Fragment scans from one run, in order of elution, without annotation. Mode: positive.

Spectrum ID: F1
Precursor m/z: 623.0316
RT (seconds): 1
MZ;Abundance
540.006;1000
623.032;962
477.989;440
558.017;333
455.986;233
475.992;231
393.970;219
415.973;167
413.979;156
541.007;142
331.953;121
289.942;96
457.982;85
351.960;81

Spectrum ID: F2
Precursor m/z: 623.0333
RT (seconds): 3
MZ;Abundance
540.005;1000
623.032;892
477.989;367
558.017;328
455.989;224
393.969;224
475.992;222
413.978;162
415.974;144
541.010;128
331.954;127
351.960;92
289.942;70
290.929;65

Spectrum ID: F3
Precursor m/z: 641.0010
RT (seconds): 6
MZ;Abundance
602.029;1000
582.016;114
331.195;110

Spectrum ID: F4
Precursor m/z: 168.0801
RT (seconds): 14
MZ;Abundance
95.067;1000
124.091;450
96.075;292
97.077;121
168.083;99
109.082;74
107.049;55
105.051;50
148.089;45

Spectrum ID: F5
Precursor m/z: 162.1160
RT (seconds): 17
MZ;Abundance
102.098;1000
162.117;650
103.044;646
102.066;86
103.103;55
103.015;52
160.088;40

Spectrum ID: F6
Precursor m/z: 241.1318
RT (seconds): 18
MZ;Abundance
124.092;1000
170.096;200
109.081;191
136.093;183
178.100;170
196.100;159
160.093;78
110.078;63
125.094;55
195.122;55
125.082;50
224.110;49

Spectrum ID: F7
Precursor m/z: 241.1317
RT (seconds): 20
MZ;Abundance
124.092;1000
170.097;418
109.083;231
196.095;220
136.090;187
178.098;164
224.109;110
125.092;107
195.128;93
144.098;82
110.076;70
160.091;65
206.091;63
168.103;57

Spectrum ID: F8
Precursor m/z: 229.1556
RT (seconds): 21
MZ;Abundance
229.157;1000
142.089;578
118.089;177
114.067;153
112.055;139
110.074;111
143.093;82
118.073;68
170.096;55
96.088;51
97.088;49
156.065;48
140.078;45
114.094;42

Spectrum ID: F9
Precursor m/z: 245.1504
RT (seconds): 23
MZ;Abundance
245.151;1000
114.061;157
100.081;115
113.040;97
193.003;66
112.058;65
140.074;65
158.082;62
138.054;37
116.073;37
209.113;34
243.156;33
130.058;31
113.002;29

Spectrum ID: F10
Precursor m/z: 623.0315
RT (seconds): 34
MZ;Abundance
540.007;1000
623.034;967
477.989;428
558.019;384
393.970;281
475.991;269
455.987;197
413.976;165
415.972;141
541.010;138
331.955;114
289.944;95
351.961;71
478.990;68

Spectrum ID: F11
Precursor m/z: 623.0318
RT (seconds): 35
MZ;Abundance
540.006;1000
623.031;796
477.990;417
558.017;338
475.995;252
455.991;220
393.971;219
413.976;172
415.971;152
331.955;138
541.010;119
351.961;113
289.943;78
353.958;61

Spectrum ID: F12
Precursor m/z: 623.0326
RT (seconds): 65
MZ;Abundance
540.007;1000
623.031;861
477.989;374
558.017;328
475.994;253
393.970;220
455.988;212
413.976;175
415.974;161
331.954;130
541.012;124
351.960;115
353.958;66
289.945;66

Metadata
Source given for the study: animalia
MS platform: maXis
Preparation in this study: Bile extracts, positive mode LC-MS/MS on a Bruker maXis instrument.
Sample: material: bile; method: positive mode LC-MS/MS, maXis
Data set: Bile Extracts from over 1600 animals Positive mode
